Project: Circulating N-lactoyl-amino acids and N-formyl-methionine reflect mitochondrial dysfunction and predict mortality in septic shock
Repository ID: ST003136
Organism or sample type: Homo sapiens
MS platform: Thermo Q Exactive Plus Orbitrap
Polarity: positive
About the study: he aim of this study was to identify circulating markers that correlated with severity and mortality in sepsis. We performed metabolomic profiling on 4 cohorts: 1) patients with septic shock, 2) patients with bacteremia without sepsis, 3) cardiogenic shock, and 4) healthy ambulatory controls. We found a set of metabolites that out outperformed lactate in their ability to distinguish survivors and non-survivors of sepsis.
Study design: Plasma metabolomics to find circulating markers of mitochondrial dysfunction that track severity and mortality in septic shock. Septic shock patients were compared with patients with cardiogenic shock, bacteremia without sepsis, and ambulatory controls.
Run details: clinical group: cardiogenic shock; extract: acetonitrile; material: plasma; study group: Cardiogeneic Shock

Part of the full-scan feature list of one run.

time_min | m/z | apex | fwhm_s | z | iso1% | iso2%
5.26 | 343.064 | 9.0e5 | 6 | - | - | -
5.26 | 366.116 | 7.3e5 | 5 | - | - | -
5.26 | 146.092 | 7.0e5 | 6 | - | - | -
5.26 | 114.066 | 6.9e5 | 28 | - | - | -
5.26 | 161.082 | 5.6e5 | 5 | - | - | -
5.26 | 344.134 | 5.4e5 | 6 | 1 | 16 | -
5.26 | 372.136 | 5.2e5 | 5 | - | - | -
5.26 | 452.073 | 5.0e5 | 5 | - | - | -
5.26 | 164.092 | 4.8e5 | 8 | - | - | -
5.26 | 291.106 | 4.2e5 | 4 | - | - | -
5.26 | 190.107 | 4.1e5 | 7 | - | - | -
5.26 | 350.154 | 3.5e5 | 5 | - | - | -
5.26 | 430.091 | 3.0e5 | 5 | - | - | -
5.26 | 413.142 | 2.9e5 | 5 | - | - | -
5.26 | 403.010 | 2.9e5 | 6 | - | - | -
5.26 | 81.045 | 2.8e5 | 7 | - | - | -
5.26 | 396.039 | 2.7e5 | 6 | - | - | -
5.26 | 344.145 | 2.7e5 | 6 | - | - | -
5.26 | 186.074 | 2.5e5 | 6 | - | - | -
5.26 | 202.069 | 2.3e5 | 8 | - | - | -
5.26 | 191.103 | 2.2e5 | 5 | - | - | -
5.26 | 208.118 | 2.1e5 | 6 | - | - | -
5.26 | 240.061 | 2.1e5 | 5 | - | - | -
5.26 | 318.095 | 1.8e5 | 5 | - | - | -
5.26 | 307.138 | 1.7e5 | 5 | - | - | -
5.26 | 189.123 | 1.7e5 | 6 | - | - | -
5.26 | 147.113 | 1.5e5 | 8 | - | - | -
5.26 | 142.086 | 1.4e5 | 9 | - | - | -
5.26 | 202.082 | 1.3e5 | 5 | - | - | -
5.26 | 413.096 | 1.3e5 | 8 | - | - | -
5.26 | 210.073 | 1.0e5 | 15 | - | - | -
5.26 | 104.992 | 9.8e4 | 11 | - | - | -
5.26 | 208.089 | 9.4e4 | 7 | - | - | -
5.26 | 477.213 | 8.7e4 | 9 | - | - | -
5.26 | 112.051 | 8.2e4 | 13 | - | - | -
5.26 | 407.076 | 8.2e4 | 15 | - | - | -
5.26 | 98.071 | 7.9e4 | 38 | - | - | -
5.26 | 110.060 | 6.4e4 | 13 | - | - | -
5.26 | 72.045 | 5.5e4 | 18 | - | - | -
5.26 | 192.102 | 5.4e4 | 8 | - | - | -
5.26 | 265.116 | 5.1e4 | 7 | - | - | -
5.26 | 187.071 | 4.9e4 | 6 | - | - | -
5.26 | 419.116 | 4.5e4 | 6 | - | - | -
5.26 | 126.066 | 4.3e4 | 8 | - | - | -
5.26 | 214.118 | 4.0e4 | 8 | - | - | -
5.28 | 130.086 | 1.0e6 | 7 | - | - | -
5.28 | 213.000 | 8.5e5 | 6 | - | - | -
5.28 | 215.139 | 6.9e5 | 19 | 1 | 11 | -
5.28 | 205.118 | 5.2e5 | 6 | - | - | -
5.28 | 334.140 | 5.2e5 | 5 | - | - | -
5.28 | 381.028 | 4.6e5 | 6 | - | - | -
5.28 | 245.161 | 3.4e5 | 6 | - | - | -
5.28 | 208.100 | 3.3e5 | 6 | - | - | -
5.28 | 245.150 | 2.6e5 | 18 | - | - | -
5.28 | 265.105 | 2.4e5 | 6 | - | - | -
5.28 | 110.071 | 2.0e5 | 7 | - | - | -
5.28 | 170.093 | 2.0e5 | 8 | - | - | -
5.28 | 249.085 | 1.2e5 | 6 | - | - | -
5.28 | 224.095 | 1.1e5 | 19 | - | - | -
5.28 | 227.139 | 1.1e5 | 6 | - | - | -
5.28 | 182.092 | 1.0e5 | 14 | - | - | -
5.28 | 172.097 | 8.6e4 | 6 | - | - | -
5.28 | 76.076 | 7.1e4 | 7 | - | - | -
5.28 | 243.134 | 6.8e4 | 15 | - | - | -
5.28 | 136.062 | 6.6e4 | 6 | - | - | -
5.28 | 279.159 | 5.3e4 | 12 | - | - | -
5.28 | 139.050 | 5.3e4 | 7 | - | - | -
5.28 | 89.071 | 4.9e4 | 10 | - | - | -
5.28 | 329.005 | 3.5e4 | 11 | - | - | -
5.30 | 233.063 | 1.2e6 | 5 | 1 | 7 | -
5.30 | 90.055 | 1.1e6 | 4 | - | - | -
5.30 | 114.092 | 8.4e5 | 11 | - | - | -
5.30 | 160.097 | 7.7e5 | 7 | 1 | 9 | -
5.30 | 102.055 | 7.3e5 | 5 | - | - | -
5.30 | 267.120 | 5.0e5 | 5 | - | - | -
5.30 | 88.076 | 4.6e5 | 22 | - | - | -
5.30 | 346.222 | 2.4e5 | 5 | - | - | -
5.30 | 313.046 | 2.1e5 | 7 | - | - | -
5.30 | 125.071 | 1.5e5 | 31 | - | - | -
5.30 | 200.014 | 1.2e5 | 6 | - | - | -
5.30 | 194.102 | 1.2e5 | 14 | - | - | -
5.30 | 255.145 | 1.1e5 | 6 | - | - | -
5.30 | 230.186 | 1.1e5 | 7 | - | - | -
5.30 | 349.073 | 8.8e4 | 5 | - | - | -
5.30 | 97.040 | 7.4e4 | 18 | - | - | -
5.30 | 226.155 | 6.2e4 | 5 | - | - | -
5.30 | 97.076 | 5.5e4 | 15 | - | - | -
5.30 | 159.113 | 5.2e4 | 5 | - | - | -
5.30 | 230.140 | 4.6e4 | 14 | - | - | -
5.30 | 178.119 | 4.1e4 | 5 | - | - | -
5.30 | 111.092 | 3.9e4 | 8 | - | - | -
5.32 | 277.090 | 1.0e6 | 5 | - | - | -
5.32 | 322.104 | 3.7e5 | 5 | - | - | -
5.32 | 75.055 | 2.4e5 | 12 | - | - | -
5.32 | 344.207 | 1.5e5 | 10 | - | - | -
5.32 | 175.144 | 1.5e5 | 6 | - | - | -
5.32 | 184.058 | 1.3e5 | 6 | - | - | -
5.32 | 283.094 | 4.6e4 | 5 | - | - | -
5.34 | 293.063 | 1.2e6 | 4 | - | - | -
5.34 | 117.066 | 4.0e5 | 6 | - | - | -
5.34 | 93.065 | 3.1e5 | 5 | - | - | -
5.34 | 228.974 | 2.7e5 | 4 | - | - | -
5.34 | 249.037 | 2.0e5 | 5 | - | - | -
5.34 | 279.048 | 1.7e5 | 7 | - | - | -
5.34 | 131.082 | 1.7e5 | 5 | - | - | -
5.34 | 187.144 | 7.1e4 | 7 | - | - | -
5.36 | 245.107 | 3.1e5 | 4 | - | - | -
5.36 | 160.108 | 2.4e5 | 5 | - | - | -
5.36 | 159.077 | 2.1e5 | 6 | - | - | -
5.36 | 375.099 | 1.9e5 | 10 | - | - | -
5.38 | 185.999 | 6.3e5 | 5 | - | - | -
5.38 | 283.063 | 4.5e5 | 5 | - | - | -
5.38 | 162.899 | 2.7e5 | 6 | - | - | -
5.38 | 476.744 | 2.5e5 | 4 | - | - | -
5.38 | 78.956 | 2.2e5 | 5 | - | - | -
5.38 | 378.786 | 1.8e5 | 5 | - | - | -
5.38 | 244.948 | 1.7e5 | 12 | - | - | -
5.38 | 414.744 | 1.6e5 | 5 | - | - | -
5.38 | 338.832 | 1.1e5 | 5 | - | - | -
5.40 | 179.982 | 1.1e6 | 5 | - | - | -
5.40 | 198.053 | 5.0e5 | 5 | - | - | -
5.40 | 176.866 | 4.6e5 | 9 | - | - | -
5.40 | 182.058 | 4.2e5 | 9 | - | - | -
5.40 | 277.959 | 4.2e5 | 5 | - | - | -
5.40 | 267.111 | 3.4e5 | 16 | - | - | -
5.40 | 316.785 | 2.6e5 | 7 | - | - | -
5.40 | 191.982 | 2.5e5 | 7 | - | - | -
5.40 | 242.079 | 1.4e5 | 5 | - | - | -
5.40 | 218.043 | 1.3e5 | 5 | - | - | -
5.40 | 193.998 | 9.9e4 | 5 | - | - | -
5.40 | 304.061 | 6.5e4 | 5 | - | - | -
5.42 | 138.919 | 8.2e5 | 6 | - | - | -
5.42 | 256.982 | 6.2e5 | 8 | - | - | -
5.42 | 263.003 | 5.0e5 | 7 | - | - | -
5.42 | 84.911 | 4.9e5 | 16 | - | - | -
5.42 | 668.737 | 4.4e5 | 7 | 1 | 60 | 73
5.42 | 166.951 | 3.5e5 | 7 | - | - | -
5.42 | 138.932 | 2.7e5 | 9 | - | - | -
5.42 | 136.921 | 2.5e5 | 7 | - | - | -
5.42 | 169.961 | 2.4e5 | 6 | - | - | -
5.42 | 232.074 | 1.5e5 | 14 | - | - | -
5.42 | 808.647 | 1.1e5 | 5 | - | - | -
5.42 | 534.786 | 1.1e5 | 6 | - | - | -
5.42 | 258.981 | 9.5e4 | 6 | - | - | -
5.42 | 358.853 | 9.1e4 | 6 | - | - | -
5.44 | 414.897 | 9.7e5 | 9 | 1 | 11 | 29
5.44 | 122.925 | 9.7e5 | 16 | - | - | -
5.44 | 630.782 | 7.3e5 | 16 | 1 | 18 | 54
5.44 | 176.868 | 6.8e5 | 16 | - | - | -
5.44 | 276.850 | 6.7e5 | 16 | - | - | -
5.44 | 176.867 | 6.0e5 | 9 | - | - | -
5.44 | 432.851 | 4.7e5 | 13 | - | - | -
5.44 | 532.806 | 4.4e5 | 16 | - | - | -
5.44 | 474.784 | 4.3e5 | 16 | - | - | -
5.44 | 706.695 | 4.2e5 | 7 | 1 | 42 | 55
5.44 | 785.702 | 4.0e5 | 8 | 1 | 80 | -
5.44 | 766.713 | 4.0e5 | 14 | - | - | -
5.44 | 514.872 | 3.1e5 | 6 | - | - | -
5.44 | 610.851 | 3.1e5 | 8 | - | - | -
5.44 | 686.728 | 3.1e5 | 7 | - | - | -
5.44 | 588.750 | 2.6e5 | 12 | - | - | -
5.44 | 835.687 | 2.6e5 | 5 | - | - | -
5.44 | 356.855 | 2.5e5 | 8 | - | - | -
5.44 | 982.655 | 2.5e5 | 5 | - | - | -
5.44 | 158.021 | 2.4e5 | 5 | - | - | -
5.44 | 572.761 | 2.4e5 | 6 | - | - | -
5.44 | 454.833 | 2.2e5 | 12 | - | - | -
5.44 | 756.680 | 2.1e5 | 10 | - | - | -
5.44 | 624.749 | 2.1e5 | 13 | - | - | -
5.44 | 612.809 | 2.0e5 | 5 | - | - | -
5.44 | 86.909 | 1.9e5 | 16 | - | - | -
5.44 | 434.830 | 1.9e5 | 15 | - | - | -
5.44 | 526.772 | 1.9e5 | 15 | - | - | -
5.44 | 195.977 | 1.8e5 | 5 | - | - | -
5.44 | 650.787 | 1.8e5 | 5 | - | - | -
5.44 | 276.868 | 1.7e5 | 15 | - | - | -
5.44 | 308.850 | 1.7e5 | 12 | - | - | -
5.44 | 222.900 | 1.4e5 | 13 | - | - | -
5.44 | 634.739 | 1.1e5 | 7 | - | - | -
5.46 | 630.823 | 1.2e6 | 6 | 1 | 12 | 10
5.46 | 318.879 | 9.5e5 | 13 | - | - | -
5.46 | 374.809 | 9.4e5 | 17 | - | - | -
5.46 | 177.879 | 9.2e5 | 17 | - | - | -
5.46 | 472.786 | 8.7e5 | 16 | - | - | -
5.46 | 112.896 | 6.5e5 | 15 | - | - | -
5.46 | 220.902 | 6.2e5 | 13 | - | - | -
5.46 | 618.772 | 5.6e5 | 7 | - | - | -
5.46 | 716.748 | 5.4e5 | 6 | - | - | -
5.46 | 512.874 | 5.3e5 | 8 | - | - | -
5.46 | 121.923 | 4.9e5 | 16 | - | - | -
5.46 | 804.672 | 4.8e5 | 7 | 1 | 35 | 72
5.46 | 586.812 | 4.8e5 | 7 | - | - | -
5.46 | 617.772 | 4.5e5 | 9 | - | - | -
5.46 | 687.727 | 4.5e5 | 7 | - | - | -
5.46 | 376.825 | 4.5e5 | 13 | - | - | -
5.46 | 728.802 | 4.3e5 | 6 | - | - | -
5.46 | 736.714 | 4.2e5 | 7 | - | - | -
5.46 | 717.745 | 4.1e5 | 6 | - | - | -
5.46 | 815.722 | 3.9e5 | 5 | - | - | -
5.46 | 608.718 | 3.7e5 | 7 | - | - | -
5.46 | 715.749 | 3.7e5 | 5 | - | - | -
5.46 | 737.711 | 3.6e5 | 6 | - | - | -
5.46 | 814.723 | 3.4e5 | 6 | - | - | -
5.46 | 320.877 | 3.1e5 | 12 | - | - | -
5.46 | 696.781 | 2.9e5 | 5 | - | - | -
5.46 | 884.677 | 2.8e5 | 5 | - | - | -
5.46 | 637.739 | 2.6e5 | 10 | - | - | -
5.46 | 932.668 | 2.6e5 | 5 | - | - | -
5.46 | 638.739 | 2.6e5 | 9 | - | - | -
5.46 | 474.803 | 2.6e5 | 14 | - | - | -
5.46 | 236.903 | 2.5e5 | 13 | - | - | -
5.46 | 784.705 | 2.5e5 | 5 | - | - | -
5.46 | 589.748 | 2.5e5 | 6 | - | - | -
5.46 | 735.716 | 2.4e5 | 7 | - | - | -
5.46 | 619.765 | 2.2e5 | 9 | - | - | -
5.46 | 390.859 | 2.0e5 | 14 | - | - | -
5.46 | 114.893 | 2.0e5 | 9 | - | - | -
5.46 | 854.659 | 2.0e5 | 5 | - | - | -
5.46 | 667.261 | 1.9e5 | 5 | - | - | -
5.46 | 689.712 | 1.8e5 | 6 | - | - | -
5.46 | 632.802 | 1.8e5 | 8 | - | - | -
5.46 | 434.849 | 1.7e5 | 13 | - | - | -
5.46 | 717.247 | 1.6e5 | 5 | - | - | -
5.46 | 931.670 | 1.6e5 | 5 | - | - | -
5.46 | 833.693 | 1.6e5 | 5 | - | - | -
5.46 | 610.717 | 1.5e5 | 6 | - | - | -
5.46 | 718.244 | 1.4e5 | 5 | - | - | -
5.46 | 278.849 | 1.3e5 | 14 | - | - | -
5.46 | 332.693 | 1.2e5 | 10 | - | - | -
5.46 | 572.742 | 1.0e5 | 7 | - | - | -
5.46 | 74.083 | 1.0e5 | 5 | - | - | -
5.46 | 79.925 | 8.6e4 | 15 | - | - | -
5.46 | 94.899 | 5.9e4 | 6 | - | - | -
5.48 | 960.692 | 1.0e6 | 6 | 1 | 29 | 81
5.48 | 584.815 | 8.7e5 | 13 | - | - | -
5.48 | 920.757 | 6.5e5 | 6 | - | - | -
5.48 | 294.880 | 4.5e5 | 14 | - | - | -
5.48 | 922.754 | 4.0e5 | 7 | - | - | -
5.48 | 90.055 | 3.8e5 | 8 | - | - | -
5.48 | 670.758 | 3.4e5 | 7 | - | - | -
5.48 | 138.933 | 3.4e5 | 13 | - | - | -
5.48 | 902.649 | 3.1e5 | 5 | 1 | 59 | -
5.48 | 768.714 | 3.0e5 | 12 | - | - | -
5.48 | 813.727 | 2.9e5 | 5 | - | - | -
5.48 | 964.682 | 2.9e5 | 7 | - | - | -
5.48 | 768.734 | 2.9e5 | 5 | - | - | -
5.48 | 826.776 | 2.8e5 | 8 | - | - | -
5.48 | 834.691 | 2.8e5 | 7 | - | - | -
5.48 | 572.780 | 2.3e5 | 7 | - | - | -
5.48 | 315.879 | 2.2e5 | 12 | - | - | -
5.48 | 416.855 | 2.1e5 | 8 | - | - | -
5.48 | 745.770 | 2.1e5 | 7 | - | - | -
5.48 | 639.736 | 2.0e5 | 8 | - | - | -
5.48 | 612.850 | 1.9e5 | 10 | - | - | -
5.48 | 514.832 | 1.9e5 | 12 | - | - | -
5.48 | 882.682 | 1.9e5 | 5 | - | - | -
5.48 | 708.828 | 1.7e5 | 5 | - | - | -
5.48 | 722.726 | 1.6e5 | 12 | - | - | -
5.48 | 924.753 | 1.6e5 | 5 | - | - | -
5.48 | 124.923 | 1.6e5 | 19 | - | - | -
5.48 | 414.762 | 1.6e5 | 17 | - | - | -
5.48 | 866.691 | 1.5e5 | 13 | - | - | -
5.48 | 646.793 | 1.4e5 | 6 | - | - | -
5.48 | 121.916 | 1.2e5 | 10 | - | - | -
5.48 | 490.834 | 1.2e5 | 9 | - | - | -
5.48 | 176.953 | 1.0e5 | 13 | - | - | -
5.50 | 194.905 | 6.6e5 | 14 | - | - | -
5.50 | 388.861 | 6.4e5 | 13 | - | - | -
5.50 | 77.927 | 5.4e5 | 16 | - | - | -
5.50 | 178.880 | 5.1e5 | 17 | - | - | -
5.50 | 136.887 | 4.6e5 | 15 | - | - | -
5.50 | 695.784 | 3.7e5 | 8 | - | - | -
5.50 | 883.680 | 2.8e5 | 7 | - | - | -
5.50 | 265.035 | 2.6e5 | 5 | - | - | -
5.50 | 83.222 | 1.9e5 | 13 | - | - | -
5.50 | 182.888 | 1.0e5 | 16 | - | - | -
5.50 | 351.100 | 9.6e4 | 17 | - | - | -
5.52 | 132.066 | 9.9e5 | 6 | - | - | -
5.52 | 136.947 | 7.7e5 | 15 | - | - | -
5.52 | 756.839 | 6.2e5 | 6 | - | - | -
5.52 | 207.978 | 5.8e5 | 6 | - | - | -
5.52 | 94.931 | 5.3e5 | 7 | - | - | -
5.52 | 698.797 | 5.1e5 | 7 | - | - | -
5.52 | 136.995 | 5.0e5 | 13 | - | - | -
5.52 | 332.911 | 4.5e5 | 8 | - | - | -
5.52 | 368.927 | 4.0e5 | 5 | - | - | -
5.52 | 176.882 | 3.8e5 | 16 | - | - | -
5.52 | 562.863 | 3.4e5 | 7 | - | - | -
5.52 | 753.829 | 3.0e5 | 6 | - | - | -
5.52 | 234.933 | 3.0e5 | 7 | - | - | -
5.52 | 854.815 | 2.8e5 | 5 | - | - | -
5.52 | 793.761 | 2.8e5 | 7 | - | - | -
5.52 | 564.881 | 2.7e5 | 6 | - | - | -
5.52 | 755.828 | 2.6e5 | 5 | - | - | -
5.52 | 79.990 | 2.1e5 | 17 | - | - | -
5.52 | 856.814 | 1.9e5 | 5 | - | - | -
5.52 | 634.782 | 1.9e5 | 9 | - | - | -
5.52 | 559.853 | 1.8e5 | 6 | - | - | -
5.52 | 235.040 | 1.5e5 | 14 | - | - | -
5.52 | 788.874 | 1.5e5 | 5 | - | - | -
5.52 | 597.807 | 1.3e5 | 8 | - | - | -
5.52 | 616.851 | 1.1e5 | 5 | - | - | -
5.52 | 176.955 | 1.1e5 | 16 | - | - | -
5.52 | 176.797 | 1.0e5 | 16 | - | - | -
5.54 | 404.866 | 1.0e6 | 7 | - | - | -
5.54 | 690.899 | 1.0e6 | 5 | - | - | -
5.54 | 224.943 | 9.6e5 | 6 | - | - | -
5.54 | 687.888 | 9.0e5 | 5 | - | - | -
5.54 | 319.910 | 8.3e5 | 6 | - | - | -
5.54 | 592.922 | 6.9e5 | 5 | - | - | -
5.54 | 589.911 | 6.7e5 | 5 | - | - | -
5.54 | 494.945 | 6.3e5 | 5 | - | - | -
5.54 | 221.933 | 5.6e5 | 5 | - | - | -
5.54 | 689.888 | 5.6e5 | 5 | - | - | -
5.54 | 491.934 | 5.3e5 | 5 | - | - | -
5.54 | 401.856 | 4.7e5 | 5 | - | - | -
5.54 | 324.918 | 4.5e5 | 5 | - | - | -
5.54 | 306.889 | 4.5e5 | 6 | - | - | -
5.54 | 502.843 | 4.3e5 | 6 | - | - | -
5.54 | 366.911 | 4.2e5 | 5 | - | - | -
5.54 | 692.898 | 4.0e5 | 5 | - | - | -
5.54 | 796.773 | 4.0e5 | 5 | - | - | -
5.54 | 594.920 | 3.5e5 | 5 | - | - | -
5.54 | 297.978 | 3.4e5 | 5 | - | - | -
5.54 | 406.864 | 3.4e5 | 5 | - | - | -
5.54 | 758.839 | 3.1e5 | 6 | - | - | -
5.54 | 403.853 | 2.7e5 | 5 | - | - | -
5.54 | 363.901 | 2.6e5 | 6 | - | - | -
5.54 | 226.941 | 2.6e5 | 5 | - | - | -
5.54 | 660.839 | 2.5e5 | 7 | - | - | -
5.54 | 92.062 | 2.5e5 | 6 | - | - | -
5.54 | 321.908 | 2.5e5 | 6 | - | - | -
5.54 | 518.875 | 2.4e5 | 5 | - | - | -
5.54 | 499.833 | 2.4e5 | 5 | - | - | -
5.54 | 894.751 | 2.3e5 | 5 | - | - | -
5.54 | 172.973 | 2.2e5 | 6 | - | - | -
5.54 | 303.879 | 2.1e5 | 6 | - | - | -
5.54 | 464.888 | 2.0e5 | 5 | - | - | -
5.54 | 798.770 | 1.9e5 | 5 | - | - | -
5.54 | 270.950 | 1.5e5 | 5 | - | - | -
5.54 | 504.822 | 1.5e5 | 5 | - | - | -
5.54 | 362.855 | 1.4e5 | 7 | - | - | -
5.54 | 365.916 | 1.2e5 | 6 | - | - | -
5.54 | 223.931 | 1.2e5 | 6 | - | - | -
5.54 | 279.111 | 1.1e5 | 16 | - | - | -
5.54 | 564.843 | 9.5e4 | 5 | - | - | -
5.56 | 94.933 | 2.8e5 | 7 | - | - | -
5.56 | 600.820 | 2.7e5 | 5 | - | - | -
5.56 | 109.917 | 2.6e5 | 13 | - | - | -
5.56 | 338.851 | 1.1e5 | 16 | - | - | -
5.58 | 208.048 | 1.0e6 | 10 | - | - | -
5.58 | 308.984 | 9.8e5 | 5 | - | - | -
5.58 | 138.920 | 9.7e5 | 14 | - | - | -
5.58 | 209.987 | 8.9e5 | 5 | - | - | -
5.58 | 172.031 | 6.0e5 | 5 | - | - | -
5.58 | 152.022 | 5.5e5 | 5 | - | - | -
5.58 | 403.943 | 5.0e5 | 3 | - | - | -
5.58 | 175.050 | 4.7e5 | 5 | - | - | -
5.58 | 155.041 | 4.5e5 | 5 | - | - | -
5.58 | 248.002 | 4.2e5 | 5 | - | - | -
5.58 | 570.762 | 3.8e5 | 8 | - | - | -
5.58 | 539.935 | 3.1e5 | 5 | - | - | -
5.58 | 136.958 | 3.0e5 | 15 | - | - | -
5.58 | 336.853 | 2.7e5 | 17 | - | - | -
5.58 | 179.877 | 2.3e5 | 16 | - | - | -
5.58 | 534.805 | 2.3e5 | 14 | - | - | -
5.58 | 98.926 | 2.0e5 | 19 | - | - | -
5.60 | 332.817 | 6.4e5 | 8 | - | - | -
5.60 | 428.796 | 5.0e5 | 7 | - | - | -
5.60 | 376.807 | 3.6e5 | 16 | - | - | -
5.60 | 227.949 | 3.3e5 | 5 | - | - | -
5.60 | 241.095 | 2.8e5 | 5 | - | - | -
5.60 | 632.759 | 2.6e5 | 7 | - | - | -
5.60 | 430.794 | 2.4e5 | 16 | - | - | -
5.60 | 203.139 | 1.7e5 | 6 | - | - | -
5.60 | 140.918 | 1.6e5 | 19 | - | - | -
5.62 | 412.764 | 3.8e5 | 9 | - | - | -
5.62 | 300.043 | 2.5e5 | 3 | - | - | -
5.62 | 670.715 | 2.4e5 | 6 | - | - | -
5.62 | 534.785 | 1.7e5 | 7 | - | - | -
5.62 | 510.741 | 1.6e5 | 17 | - | - | -
5.62 | 476.762 | 1.3e5 | 6 | - | - | -
5.62 | 634.740 | 1.1e5 | 5 | - | - | -
5.62 | 478.742 | 1.0e5 | 5 | - | - | -
5.64 | 314.787 | 1.0e6 | 8 | - | - | -
5.64 | 151.144 | 9.9e5 | 5 | - | - | -
5.64 | 232.842 | 9.7e5 | 9 | - | - | -
5.64 | 175.108 | 9.3e5 | 6 | - | - | -
5.64 | 396.022 | 8.8e5 | 5 | - | - | -
5.64 | 276.832 | 8.0e5 | 9 | - | - | -
5.64 | 178.951 | 7.0e5 | 6 | - | - | -
5.64 | 118.061 | 5.8e5 | 6 | - | - | -
5.64 | 210.122 | 4.3e5 | 6 | - | - | -
5.64 | 316.785 | 3.7e5 | 8 | - | - | -
5.64 | 474.765 | 3.5e5 | 7 | - | - | -
5.64 | 234.840 | 3.3e5 | 8 | - | - | -
5.64 | 251.019 | 3.0e5 | 5 | - | - | -
5.64 | 278.830 | 2.7e5 | 8 | - | - | -
5.64 | 378.786 | 2.7e5 | 7 | - | - | -
5.64 | 201.066 | 2.4e5 | 5 | - | - | -
